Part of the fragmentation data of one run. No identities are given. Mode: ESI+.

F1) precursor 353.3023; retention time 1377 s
62.9820 2
75.8764 2
78.8759 3
80.9478 3
90.9769 6
95.9272 2
101.8646 2
126.0190 2
158.9644 3
181.8357 2
308.2951 3
336.3260 3
353.3030 100

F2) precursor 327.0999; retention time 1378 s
57.0702 2
62.9820 2
89.0599 2
136.1389 1
142.9388 1
255.1573 3
301.9202 1
327.1005 100

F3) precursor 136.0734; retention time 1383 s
61.0694 20
136.0760 100

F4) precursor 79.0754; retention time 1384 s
61.0109 33
62.0187 8
62.9901 3
63.9979 100

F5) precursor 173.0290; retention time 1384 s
116.9665 6
130.9821 10
144.9978 9
155.0706 2
156.9977 5
159.0135 100
173.0292 24

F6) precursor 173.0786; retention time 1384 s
116.9664 6
130.9821 11
144.9978 11
156.9977 6
159.0134 100
173.0788 55

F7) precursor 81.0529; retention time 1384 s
54.0423 1
63.0067 9
64.0145 2
64.9859 1
65.9938 25
79.0544 2
81.0530 100

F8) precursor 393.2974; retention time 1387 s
95.8655 6
142.9388 60
169.1701 5
195.0020 6
207.0919 8
244.9242 5
325.1424 100
347.1619 7
393.2964 81

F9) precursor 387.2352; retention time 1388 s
192.0808 1
207.0918 1
208.0950 1
208.1059 1
315.1776 2
327.0981 1
329.1942 3
355.0707 1
387.2354 100

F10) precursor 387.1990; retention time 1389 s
193.0649 1
207.0916 8
315.1786 3
329.1937 9
387.2003 100

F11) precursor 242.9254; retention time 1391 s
67.0527 28
101.0472 25
106.9509 100
180.0633 70
202.0572 28
240.0786 25

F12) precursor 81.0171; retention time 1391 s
53.0389 2
63.0067 21
64.0145 5
64.9859 2
65.9938 60
79.0543 3
81.0172 100

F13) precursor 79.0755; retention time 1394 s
61.0109 34
62.0187 8
62.9901 4
63.9979 100

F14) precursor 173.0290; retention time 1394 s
116.9664 4
130.9821 9
144.9977 10
156.9980 6
159.0135 100
173.0291 27

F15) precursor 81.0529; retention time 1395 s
53.0389 1
54.0423 1
63.0067 9
64.0146 3
64.9860 1
65.9938 28
79.0544 2
81.0530 100

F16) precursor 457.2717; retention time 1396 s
70.9077 10
142.0689 10
152.0923 9
155.0503 10
167.0077 10
221.1076 13
249.1133 18
251.0699 11
299.9730 10
346.0692 10
431.8254 11
438.9515 11
457.2776 100

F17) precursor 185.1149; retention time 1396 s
50.9936 4
90.0319 5
129.0185 6
141.9517 4
148.1337 4
173.0531 4
185.1154 100

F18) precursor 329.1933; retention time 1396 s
60.9951 1
62.9819 1
74.9714 1
107.8526 1
113.9529 1
129.0183 1
195.0065 1
209.0222 2
219.0528 1
242.1443 1
257.1360 1
271.1516 2
311.1995 1
329.1933 100

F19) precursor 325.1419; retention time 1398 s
86.0966 9
91.0544 3
142.9388 100
325.1422 48

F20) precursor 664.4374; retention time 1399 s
57.0702 3
89.0598 4
133.0861 1
383.1414 2
384.1444 3
439.2037 11
440.2071 19
495.2666 26
496.2700 65
551.3299 3
552.3327 14
608.3976 1
664.4377 100

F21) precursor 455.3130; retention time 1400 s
85.1012 2
142.9387 3
158.0320 2
171.0055 6
209.0223 3
209.0320 3
213.7560 2
315.1568 18
319.1870 3
327.0996 2
329.1721 7
378.0805 2
387.1561 4
423.3236 4
455.3095 100

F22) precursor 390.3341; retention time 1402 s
57.0828 2
90.1127 3
145.8173 3
176.1547 3
212.0754 3
250.2365 3
332.2130 4
354.8395 3
360.3241 100

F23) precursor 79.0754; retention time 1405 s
61.0109 34
62.0187 8
62.9902 3
63.9980 100

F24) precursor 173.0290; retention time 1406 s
116.9664 4
130.9821 10
144.9977 10
156.9978 6
159.0135 100
173.0292 21

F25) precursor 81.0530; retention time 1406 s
53.0389 1
54.0422 1
63.0067 9
64.0145 2
64.9859 1
65.9938 27
79.0544 2
81.0530 100

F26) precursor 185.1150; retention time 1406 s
72.0276 4
157.1019 6
167.0883 4
185.1153 100

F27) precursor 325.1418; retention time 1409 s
86.0966 7
91.0544 4
142.9389 100
233.1653 2
325.1422 38

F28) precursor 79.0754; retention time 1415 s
61.0109 34
62.0187 9
62.9901 4
63.9979 100

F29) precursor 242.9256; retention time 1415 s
50.8962 26
80.9745 30
90.0363 33
106.9508 100
117.0489 40
169.2043 28
207.9677 94
224.0032 31

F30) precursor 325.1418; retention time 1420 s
86.0966 5
142.9388 100
325.1422 38

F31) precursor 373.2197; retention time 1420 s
61.8949 1
100.9031 1
110.0025 1
177.1833 1
202.9168 1
301.1628 1
313.2005 1
341.1165 4
373.2199 100

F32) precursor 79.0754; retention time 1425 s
61.0109 33
62.0187 8
62.9901 3
63.9979 100

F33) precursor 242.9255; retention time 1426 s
106.9509 100
180.0632 35

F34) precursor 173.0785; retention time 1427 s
116.9664 6
130.9821 10
144.9977 11
155.0706 3
156.9978 5
159.0135 100
173.0787 54

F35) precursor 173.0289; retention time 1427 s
116.9664 6
130.9820 11
144.9977 8
156.9981 8
159.0134 100
173.0292 24

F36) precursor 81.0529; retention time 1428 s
53.0389 1
54.0423 1
63.0067 9
64.0145 2
64.9859 1
65.9937 26
79.0544 2
81.0530 100

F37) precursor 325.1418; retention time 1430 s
86.0965 6
91.0544 3
142.9387 100
325.1421 39

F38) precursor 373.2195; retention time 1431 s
301.1639 1
324.0760 1
341.1165 6
355.1309 1
359.0279 1
373.2199 100

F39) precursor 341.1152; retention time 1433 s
57.0273 2
57.0701 2
62.9820 3
71.0855 2
90.9768 6
108.8891 2
142.9389 4
178.9499 2
341.1165 100

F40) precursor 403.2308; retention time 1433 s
118.1349 1
198.1422 1
284.2670 2
331.1729 4
331.2094 44
403.2309 100

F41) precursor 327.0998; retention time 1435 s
57.0701 1
62.9819 1
78.0244 1
89.0597 2
142.9387 2
144.9344 3
144.9419 1
195.9704 1
220.8615 1
233.0354 1
251.8037 1
255.1567 3
304.1943 1
310.3116 1
327.1004 100

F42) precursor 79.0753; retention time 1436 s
61.0109 33
62.0187 8
62.9901 3
63.9979 100

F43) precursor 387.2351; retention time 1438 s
97.0650 1
98.0684 1
109.0651 1
110.0683 1
193.0652 1
207.0918 2
285.0100 1
315.1796 1
329.1936 2
387.2354 100

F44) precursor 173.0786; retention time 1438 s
116.9665 5
130.9819 9
141.0030 2
144.9977 12
156.9977 7
159.0134 100
173.0788 55

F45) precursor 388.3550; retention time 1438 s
50.9449 4
89.0599 7
131.1235 4
159.1640 5
172.8929 5
237.0657 4
309.1139 5
318.0406 5
330.1975 9
388.3552 100

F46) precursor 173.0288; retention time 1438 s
116.9664 6
130.9820 10
144.9976 11
156.9979 6
159.0134 100
173.0291 28

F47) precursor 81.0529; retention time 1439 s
53.0389 1
54.0423 1
63.0067 9
64.0145 2
64.9860 1
65.9938 25
79.0544 2
81.0530 100

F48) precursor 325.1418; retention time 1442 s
86.0965 6
142.9388 100
207.1639 6
233.1657 2
325.1420 41

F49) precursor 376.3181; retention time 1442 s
113.8478 2
174.8299 2
220.0582 3
239.0213 2
308.0760 2
376.3190 100

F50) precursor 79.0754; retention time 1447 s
61.0109 34
62.0187 8
62.9901 4
63.9979 100

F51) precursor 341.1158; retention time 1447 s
57.0702 2
90.9769 4
121.1303 1
155.0172 1
318.8483 1
341.1164 100

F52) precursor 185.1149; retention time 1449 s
51.9875 5
78.9422 5
79.9871 5
83.0149 4
90.0721 6
105.0704 5
117.9442 5
119.1491 4
161.1101 5
185.1153 100

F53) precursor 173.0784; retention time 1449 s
116.9665 6
130.9821 10
144.9977 12
156.9979 6
159.0134 100
173.0788 51

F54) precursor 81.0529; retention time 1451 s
53.0389 1
54.0423 1
63.0067 9
64.0145 2
64.9860 1
65.9938 27
79.0544 3
81.0530 100

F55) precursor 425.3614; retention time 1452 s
57.0702 1
59.0494 1
71.0857 2
81.0701 1
85.1013 1
95.0857 1
109.1014 1
207.0629 2
273.1055 1
281.1363 10
309.1315 3
322.3099 2
327.1400 1
357.0902 1
357.1469 3
365.1938 29
369.1521 2
383.2036 1
425.3605 100

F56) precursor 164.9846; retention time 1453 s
68.9823 3
86.9928 6
101.0086 14
105.0035 11
119.0192 100
123.0142 3
133.0348 32
137.0297 28
151.0454 9

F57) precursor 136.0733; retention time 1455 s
136.0217 100
136.0621 10
136.0761 8
136.1122 23

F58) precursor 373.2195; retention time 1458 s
57.9294 1
75.0046 1
91.0575 1
91.8952 1
149.1508 1
218.8511 1
277.7278 1
301.1620 1
309.0944 1
315.1785 2
341.1168 9
373.2200 100

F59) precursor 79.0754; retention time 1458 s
61.0109 35
62.0187 9
62.9901 4
63.9979 100

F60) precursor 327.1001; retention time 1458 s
57.0701 3
89.0598 3
142.0326 1
144.9348 1
255.1565 4
327.1003 100

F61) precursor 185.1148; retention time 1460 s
52.9288 4
77.9025 4
78.9187 5
116.9088 5
129.0010 4
139.0426 8
151.0191 4
157.1013 6
185.1153 100

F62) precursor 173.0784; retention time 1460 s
116.9663 5
130.9821 10
144.9977 12
156.9979 5
159.0134 100
173.0788 44

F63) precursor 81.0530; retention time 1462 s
53.0389 1
54.0423 1
61.0109 1
63.0067 10
64.0145 2
64.9859 1
65.9937 28
79.0543 3
81.0530 100

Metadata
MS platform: Q Exactive HF
Setting: river, Luxembourg monitoring
Method: LC-HRMS Q Exactive HF, positive mode
Material: river surface water
Extract: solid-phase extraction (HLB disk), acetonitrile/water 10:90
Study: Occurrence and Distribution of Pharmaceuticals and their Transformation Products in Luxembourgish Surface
